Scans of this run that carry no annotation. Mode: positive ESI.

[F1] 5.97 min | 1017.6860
184.0718 100
496.3381 49
522.3525 36
497.3423 12
523.3556 11
104.1050 10
185.0764 5
518.3156 5
544.3369 4
1017.6736 4

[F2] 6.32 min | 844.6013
546.3505 100
487.2778 72
146.9802 36
547.3543 35
488.2800 22
341.3035 18
548.3552 7
342.3074 5
489.2839 5

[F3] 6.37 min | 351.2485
351.2495 100
349.2272 12
190.1215 10
204.1425 10
206.1175 7
222.1515 7
178.1244 7
162.0879 6
133.1012 6
288.1960 5
176.1117 5
250.1396 4
294.2768 4
322.3148 4
320.2178 4
162.1152 3
236.1674 3
107.0823 3
336.3307 3
109.1066 3
264.1588 3
173.1210 3

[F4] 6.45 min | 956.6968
524.3711 100
546.3522 88
487.2797 45
547.3552 38
104.1049 35
184.0708 34
525.3727 30
488.2818 14
548.3538 8
526.3749 8
506.3620 5
487.1868 3

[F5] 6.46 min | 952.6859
546.3521 100
487.2794 48
547.3558 31
524.3726 30
104.1049 27
488.2812 14
184.0728 13
525.3761 6
548.3519 5

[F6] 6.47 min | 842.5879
546.3517 100
487.2784 76
104.1050 30
547.3530 26
488.2806 21
146.9803 5
548.3584 5
371.2898 4

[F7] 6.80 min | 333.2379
333.2366 100
133.1010 13
119.0847 9
159.0797 9
161.1160 9
303.2510 8
181.0962 8
177.1594 8
109.0874 7
171.1045 7
131.0815 7
105.0546 7
117.0696 7
137.0612 5
149.0987 5
201.1652 5
164.1459 5
157.1077 5
189.0831 5
148.0754 5
245.1126 5
95.0849 5

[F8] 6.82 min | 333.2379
333.2343 100
129.0667 14
143.0811 12
95.0735 11
145.0996 10
117.0691 9
141.0666 8
161.1336 8
131.0840 8
187.1507 7
133.1006 7
301.2042 7
173.1259 7
157.1049 6
171.1192 6
179.0693 5
148.1170 5
109.1032 5
107.0853 5
121.1000 5
183.1216 5
147.1156 5

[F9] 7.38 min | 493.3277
493.3276 100
184.0726 44
436.2567 7
104.1044 6
125.0001 4
480.2460 3
466.2354 2
313.2655 2
437.2658 2
185.0703 2
491.3382 1
408.2205 1
407.2008 1

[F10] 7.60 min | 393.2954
393.2944 100
351.2485 11
352.2521 2
391.2820 1
132.0977 1

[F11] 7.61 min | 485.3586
485.3575 100
413.2637 4
441.3293 4
470.2829 3
483.3458 3
442.3370 3
201.0633 2
412.2793 2
319.2244 1
337.2527 1
118.0833 1
413.1708 1
482.3663 1
465.2549 1
227.1392 1
482.3377 1
471.2950 1
184.0751 1
443.3305 1
175.1092 1
431.2863 1
173.1325 1

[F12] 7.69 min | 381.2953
381.2909 100
159.0934 13
211.1498 10
365.3184 10
161.1355 8
197.1304 8
229.1616 7
183.1104 7
105.0700 7
173.1260 7
364.2872 6
354.1885 6
133.0996 6
161.0973 6
184.0538 6
180.1391 6
111.1082 6
177.1675 6
360.2623 6
95.0802 6
159.1145 6
189.1605 6

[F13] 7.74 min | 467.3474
467.3469 100
449.3376 19
367.2933 9
450.3422 7
337.2543 6
412.2825 6
227.1452 3
213.1622 3
319.2383 3
338.2536 3
368.2947 3
199.1466 2
209.1285 2
158.0763 2
227.1810 2
211.1447 1
413.2874 1
451.3100 1
449.2513 1
123.0404 1
223.1491 1
159.1157 1

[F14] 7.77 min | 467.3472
467.3459 100
337.2505 35
412.2830 22
209.1318 22
413.2861 19
319.2396 18
449.3402 17
213.1631 14
199.1491 12
227.1393 11
338.2634 11
158.0758 10
227.1758 9
159.1173 8
198.1128 8
229.1594 7
295.2488 7
465.3323 7
450.3387 7
177.0852 6
320.2510 6
451.3155 6

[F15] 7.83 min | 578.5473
578.5506 100
172.1312 75
268.2997 38
550.2556 37
140.1061 23
553.2767 22
422.3898 18
128.1405 11
549.2504 10
173.1358 10
576.5359 8
423.4017 7
240.2683 7
551.2614 7
269.3010 6
493.2232 5
554.2754 5
521.2535 5
576.4916 5
477.2480 3
200.1630 3
462.2475 3

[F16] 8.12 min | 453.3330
453.3331 100
264.2681 12
341.2404 2
265.2733 2
451.3459 2
252.2687 1
282.2791 1
236.2390 1
325.1865 1
342.2549 1
184.0694 1

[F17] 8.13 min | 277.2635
277.2632 100
95.0568 21
149.0171 13
219.1714 6
275.2754 5
206.1975 5
123.0906 5
150.1143 5
149.9981 5

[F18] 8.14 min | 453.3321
453.3328 100
451.3544 29
264.2695 14
265.2721 3
414.2868 3
282.2832 3
341.2526 2
128.1434 2
104.1076 1
106.0493 1
244.1696 1
107.0831 1
161.1331 1
252.2794 1
175.1487 1
252.2553 1
199.1545 1
120.0845 1
236.2334 1
135.1114 1
339.2577 1
121.1042 1

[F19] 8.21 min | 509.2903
509.2881 100
436.2618 9
184.0748 8
494.2649 5
437.2599 4
480.2582 4
407.2243 4
481.2554 3
422.2460 2
492.5210 2
506.4512 2
507.3644 2
167.0570 2
100.0482 2
441.3181 2
479.2086 2
421.2292 1
123.0556 1
407.1647 1
104.1045 1
452.3737 1
408.2355 1

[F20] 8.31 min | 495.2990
495.2958 100
184.0737 74
104.1049 7
124.9965 7
121.0910 6
493.3524 6
158.1554 5
123.0786 5
207.1743 5
159.1191 5
109.1022 4
451.3048 4
451.3477 4
478.4189 4
209.1088 4
367.3035 4
123.1206 4
278.2552 4
222.9710 3
344.1849 3
344.9865 3

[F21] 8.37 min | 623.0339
623.0300 100
540.0074 85
477.9876 38
558.0208 31
475.9921 21
393.9684 18
455.9897 17
415.9729 12
541.0050 11
413.9760 10
331.9540 9
351.9554 9
478.9959 7
457.9813 6
395.9698 6
269.9333 6
291.9431 6
289.9438 4
416.9537 4
290.9221 4
206.9696 4
557.9458 4

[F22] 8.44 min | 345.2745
302.2842 100
330.2759 31
345.2784 19
133.0990 13
303.2906 11
331.2826 10
119.0805 9
285.1812 8
218.1892 8
135.1176 8
343.2060 7
246.2226 7
95.1062 7
301.2430 7
95.0803 7
274.2224 6
328.0678 6
287.2376 6
330.2055 6
232.2125 6
343.1270 6
250.2473 6

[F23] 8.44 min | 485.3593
485.3576 100
264.2733 7
412.2744 7
413.2434 7
342.2470 6
425.3145 5
470.2846 5
482.4615 5
482.3661 5
175.1526 5
184.0757 4
96.0896 4
341.2365 4
483.4168 4
483.4930 3
109.1014 3
483.3374 3
366.2763 3
203.1476 3
315.2065 3
229.1668 3
349.2482 3

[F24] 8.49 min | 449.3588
449.3544 100
339.2606 13
211.1507 13
225.0886 11
215.1719 10
337.2507 10
447.2672 10
185.1313 8
159.1117 8
107.0819 7
414.2651 7
95.0820 6
171.1156 6
414.2993 6
177.1595 6
180.1361 6
227.1414 5
319.2534 5
249.2476 5
135.1156 5
184.1001 5
201.1665 5

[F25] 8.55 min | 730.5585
184.0732 100
412.2835 43
337.2513 26
319.2372 16
413.2909 16
227.1422 16
337.2160 14
185.0784 9
320.2383 7
338.2534 7
209.1314 7
199.1490 6
225.1620 5
213.1598 5
591.5706 5
158.0825 4
181.0902 4
159.1147 4
255.1742 4
430.2962 4
728.5200 3
314.2170 3

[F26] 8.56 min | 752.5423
470.2864 100
752.5393 62
471.2934 44
184.0721 35
226.9533 19
750.5507 10
218.9193 9
231.0942 9
452.2727 9
185.0548 9
265.2766 8
560.2708 8
337.2753 7
471.1998 7
208.0805 7
510.2577 6
189.1079 6
395.2567 6
339.2982 6
417.2952 6
247.1366 6
324.2630 6

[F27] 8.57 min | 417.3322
417.3319 100
227.1801 8
121.0885 7
109.0975 6
184.0732 6
388.3640 5
147.1026 5
107.0851 5
216.9243 5
255.2135 4
121.1053 4
148.1303 4
160.1126 4
185.1333 4
187.0692 4
381.3473 4
173.1388 4
299.1371 4
131.0852 3
202.1039 3
356.3417 3
145.1483 3

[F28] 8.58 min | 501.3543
498.5002 100
499.5066 72
501.3550 61
235.0930 28
158.9676 6
498.3606 4
226.9527 4
236.0919 4

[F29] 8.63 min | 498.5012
498.5016 100
184.0698 7
158.9619 3
496.4846 3
226.9518 2
104.1087 1
235.0970 1
464.2724 1
496.2841 1
124.9948 1
495.3855 1
229.1435 1
347.2207 1
292.2591 1
184.0208 1
98.9864 1
185.0759 1
203.0711 1
287.1247 1
455.3128 1
134.1069 1
480.4721 1

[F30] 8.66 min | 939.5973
939.5982 100
270.9799 8
488.3031 6
937.5809 6
415.1664 6
226.9538 5
510.2964 5
219.1732 4
200.9527 4
471.2085 3
568.2032 3
937.4691 3
146.9833 3
415.3030 3
544.2838 3
216.9185 3
488.2184 3
517.3403 3
104.0931 3
158.9568 3
173.1369 3
599.4815 3

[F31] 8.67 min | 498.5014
498.5013 100
184.0740 10
158.9539 3
496.4960 2
226.9519 2
235.0982 1
496.4151 1
496.4527 1
185.0717 1
233.0853 1
321.2642 1
496.3716 1
163.0257 1
236.2389 1
104.1042 1
219.1703 1
347.1823 1
216.9215 1
496.2815 1
226.1577 1
229.1550 1
226.9105 1

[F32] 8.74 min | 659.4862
261.1466 100
265.1403 48
659.4874 36
331.2241 23
262.1491 16
349.2356 13
209.1182 11
175.1095 10
275.1605 9
657.4651 8
235.1297 8
489.3606 7
266.1472 6
332.2270 6
289.2094 6
351.2522 6
350.2401 6
221.1096 5
233.1544 5
261.0760 4
347.2043 4
256.2270 4

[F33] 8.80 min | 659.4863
261.1452 100
265.1400 85
262.1479 16
659.4855 15
266.1443 11
349.2350 11
209.1125 10
443.2775 10
331.2227 9
233.1475 6
175.1063 6
332.2305 6
275.1611 5
657.4639 4
489.3517 4
347.2214 3

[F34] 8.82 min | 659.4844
265.1400 100
261.1443 68
209.1129 31
659.4874 23
266.1449 12
262.1507 11
657.4789 11
331.2216 9
371.2544 8
347.2161 8
332.2308 7
443.2706 7
349.2293 6
351.2570 6
333.2382 5
223.1231 5
175.1102 5
594.5057 5
221.1116 5
656.4827 4
543.3639 4
656.5253 3

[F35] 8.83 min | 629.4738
629.4739 100
349.2352 89
560.2656 17
627.4620 16
373.2293 12
350.2328 10
347.2114 9
494.2932 7
235.1284 7
320.2191 6
331.2200 5
627.3450 5
278.2005 5
578.4805 5
626.4771 5
249.1449 5
333.2079 5
489.3932 5
371.2256 4
109.1000 4
299.0450 4
510.2876 4

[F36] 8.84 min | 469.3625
469.3568 100
209.1343 14
227.1389 11
199.1528 11
338.2555 11
211.1448 10
467.3492 9
412.2839 8
213.1567 8
187.0885 8
329.1703 8
319.2259 8
413.2562 7
202.1578 7
466.4341 7
210.1470 6
467.3009 6
159.0007 6
211.1215 6
200.1575 6
227.1817 6
225.1646 6

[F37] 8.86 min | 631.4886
629.4775 100
631.4796 78
349.2315 70
429.3269 17
249.1448 15
263.1288 15
350.2250 14
335.2204 12
629.3727 12
351.2350 9
319.2407 9
347.2188 9
319.2141 8
226.9484 7
348.2059 7
289.1759 7
221.1083 6
263.1052 6
264.2677 6
209.1030 6
628.4417 6
628.4914 6

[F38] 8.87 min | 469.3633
469.3638 100
337.2552 12
412.2840 9
135.0024 9
467.3205 8
413.2831 8
184.1034 7
228.1855 7
147.1124 6
338.2458 6
158.0904 6
172.1246 6
105.0670 5
237.1772 5
135.1019 5
293.2162 5
148.1051 5
467.2281 5
434.3078 5
414.2887 4
158.0710 4
244.1735 4

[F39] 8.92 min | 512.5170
512.5178 100
510.2766 12
264.2653 9
510.5062 7
265.2704 4
252.2682 2
236.2357 2
282.2748 2
510.4433 1
510.1707 1
469.3461 1
264.2208 1
265.2294 1
283.2617 1
492.2635 1
509.4503 1
250.2484 1
385.3080 1
317.1621 1
266.2761 1

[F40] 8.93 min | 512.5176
512.5153 100
264.2678 25
510.2769 11
510.4992 7
236.2345 7
265.2722 7
282.2785 5
252.2646 2
254.2418 1
224.2382 1
253.2694 1
283.2782 1
237.2376 1
264.2055 1

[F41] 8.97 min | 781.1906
781.1905 100
357.0638 10
355.0707 7
299.0587 7
356.0666 7
223.0631 5
359.0324 5
360.0286 5
300.0566 5
301.0580 4
373.0876 4
167.0538 4
358.0656 4
225.0505 4
371.1035 4
287.0047 3
355.0319 3
361.0259 3
430.0918 3
184.0730 3
135.0007 2
285.0063 2

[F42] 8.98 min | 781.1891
781.1866 100
355.0662 14
299.0617 12
356.0691 11
357.0630 11
361.0212 9
300.0632 8
360.0254 6
223.0655 6
301.0554 6
225.0429 5
184.0719 5
510.2709 4
359.0349 4
373.0978 4
167.0545 4
285.0018 4
286.0118 3
358.0729 3
375.0724 3
303.0159 3
779.5522 3

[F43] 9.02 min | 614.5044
614.5125 100
558.4790 33
333.2373 23
612.4794 15
544.2662 9
611.4651 9
284.2384 9
283.2647 7
333.1911 7
559.4855 7
331.2165 7
510.2935 7
223.0607 6
560.5042 6
334.2469 5
510.2336 5
511.2664 5
560.2548 5
569.5145 5
298.3162 5
123.1026 5
334.2163 5

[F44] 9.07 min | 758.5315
476.2730 100
758.5319 77
184.0714 38
477.2787 31
216.9253 5
478.2796 4
558.4835 4
510.2772 4
476.1473 4
477.2007 3
756.5300 3
226.9471 3

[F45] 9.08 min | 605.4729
605.4719 100
349.2347 28
603.4742 13
603.5203 11
602.4914 10
350.2440 6
200.9441 6
319.1892 6
347.2291 5
534.4482 5
602.5486 4
135.0013 4
587.4129 4
235.1293 3
336.2234 3
560.5714 3
351.2324 3
542.5705 3
220.1058 3
235.1126 3
336.1955 3
317.2174 3

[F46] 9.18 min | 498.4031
498.4039 100
191.1068 38
470.4083 27
471.4159 11
192.1095 11
191.0795 10
190.0953 9
184.0715 6
204.1135 5
188.1169 5
220.0873 5
495.3122 4
495.2620 3
220.1116 3
138.1021 3
495.5440 3
496.4791 3
226.9536 3
204.0864 3
478.2956 2
496.3005 2
468.3823 2

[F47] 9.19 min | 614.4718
546.4800 100
547.4892 64
333.2365 59
319.2206 33
548.4881 13
334.2397 11
611.4713 10
301.2145 9
320.2244 9
612.4782 8
283.2594 8
284.2705 8
546.3752 6
544.2518 6
173.1085 5
612.5301 5
335.2442 5
321.2419 4
611.5580 4
322.2375 3
612.5717 3
312.2946 3

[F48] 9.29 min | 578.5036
578.5102 100
278.2848 93
510.2690 29
279.2826 18
296.2967 17
297.2941 15
266.2790 14
576.4993 14
254.2869 11
266.2550 10
544.4274 10
264.2669 9
164.9237 9
540.5285 9
575.5114 9
564.5425 7
277.2185 7
119.0723 6
149.1290 6
185.1271 6
511.2836 6
534.5424 6

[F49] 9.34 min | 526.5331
526.5334 100
508.4977 5
524.5235 4
270.2709 2
256.2632 2
524.4504 2
242.2485 2
242.1946 2
284.2934 2
509.5119 1
250.2537 1
266.2843 1
524.4135 1
510.5116 1
109.1009 1
265.2543 1
252.2457 1
509.4533 1
266.2197 1
523.4348 1
204.1517 1
523.3998 1

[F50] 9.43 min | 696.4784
560.4988 100
561.4974 26
264.2630 15
562.4954 7
561.4385 6
265.2680 4
440.3047 4

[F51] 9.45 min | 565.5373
264.2668 100
265.2696 18
282.2761 15
252.2647 10
562.5109 4

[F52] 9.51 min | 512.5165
512.5178 100
510.2761 25
510.5064 10
142.9347 5
510.0929 3
114.0544 2
399.1888 2
510.4160 2
177.1180 2

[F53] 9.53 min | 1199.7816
1199.7809 100
729.2770 6
219.1732 6
564.2325 5
731.4401 5
732.3896 4
842.3643 4
676.3766 4
731.2888 4
677.3425 4
1197.7671 3
563.2256 3
730.2919 3
785.3903 3
842.4415 3
619.2351 3
731.4061 3
732.4436 3
1197.6493 3
1197.6953 3
592.7549 2
786.3350 2

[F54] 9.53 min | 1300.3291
355.0670 100
371.0977 66
1300.3304 65
356.0696 47
299.0606 46
372.1002 46
429.0863 37
357.0682 37
445.1190 34
359.0275 32
373.0963 30
430.0892 27
431.0902 24
446.1224 22
447.1050 20
300.0577 16
361.0279 15
301.0606 14
448.1180 14
223.0665 14
374.0971 13
358.0708 12

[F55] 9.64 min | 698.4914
562.5154 100
563.5193 33
574.5181 18
560.4968 13
419.2238 7
561.5038 5
645.3553 5
575.5243 5
563.4119 4
564.4940 4
226.9494 3
562.3795 3

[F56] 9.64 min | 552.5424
264.2672 100
552.5485 39
278.2816 27
282.2779 19
265.2672 18
250.2503 18
252.2656 11
279.2853 10
266.2788 6
253.2697 5
268.2633 4
251.2488 4
283.2782 4

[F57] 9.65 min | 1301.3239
1301.3218 100
1299.3284 64
355.0674 59
356.0690 43
357.0687 35
373.0955 35
371.0936 33
359.0255 30
429.0886 29
372.1034 29
299.0639 25
431.0869 24
430.0880 17
447.1146 16
445.1141 16
446.1223 14
374.0928 14
361.0218 13
432.0894 13
375.0834 12
358.0629 12
360.0280 11

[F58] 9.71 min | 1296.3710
355.0689 100
371.0995 74
429.0881 47
356.0693 39
299.0610 36
445.1173 34
372.1018 34
359.0282 30
373.0879 24
357.0695 23
430.0908 22
446.1200 16
431.0871 14
447.1171 14
223.0633 13
503.1102 13
239.0956 13
297.0812 11
360.0303 10
300.0604 9
167.0539 8
225.0438 8

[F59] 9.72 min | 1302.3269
1300.3303 100
1302.3246 76
1299.3297 72
355.0703 42
373.0943 34
357.0657 34
371.1003 29
299.0610 27
356.0640 22
372.0898 21
447.1091 21
361.0271 20
360.0288 17
432.0816 17
431.0863 17
359.0275 16
445.1178 16
429.0937 16
374.0948 15
375.0886 14
430.0951 13
300.0658 13

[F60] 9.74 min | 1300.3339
355.0672 100
371.0981 79
1300.3253 61
356.0682 61
299.0621 53
429.0893 48
372.1007 48
373.0962 48
357.0678 44
359.0280 41
431.0840 40
447.1200 39
430.0871 39
445.1184 31
361.0242 27
446.1176 24
239.0977 23
301.0596 22
300.0630 18
223.0629 18
360.0317 18
374.1032 18

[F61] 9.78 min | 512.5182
512.5186 100
510.2819 57
510.5024 14
510.5876 5
509.5747 5
142.9312 4
109.1007 2
158.9668 2
510.4153 2
216.1770 2
256.2621 2
510.1959 2
265.1886 2

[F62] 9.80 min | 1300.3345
355.0681 100
371.1000 88
1300.3250 69
356.0676 60
299.0633 57
373.0876 56
372.1006 48
429.0865 48
357.0689 46
359.0269 35
430.0856 34
445.1171 33
447.1113 26
431.0853 26
446.1229 24
300.0580 24
360.0328 20
374.0953 19
361.0229 18
167.0558 17
285.0036 15
301.0580 15

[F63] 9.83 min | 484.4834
484.4872 100
162.0443 2
482.4139 2
288.2720 2
213.0129 2

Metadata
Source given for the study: animalia
Mass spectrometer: maXis
Preparation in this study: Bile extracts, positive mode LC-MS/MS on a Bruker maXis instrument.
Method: positive mode LC-MS/MS, maXis
Material: bile
Project: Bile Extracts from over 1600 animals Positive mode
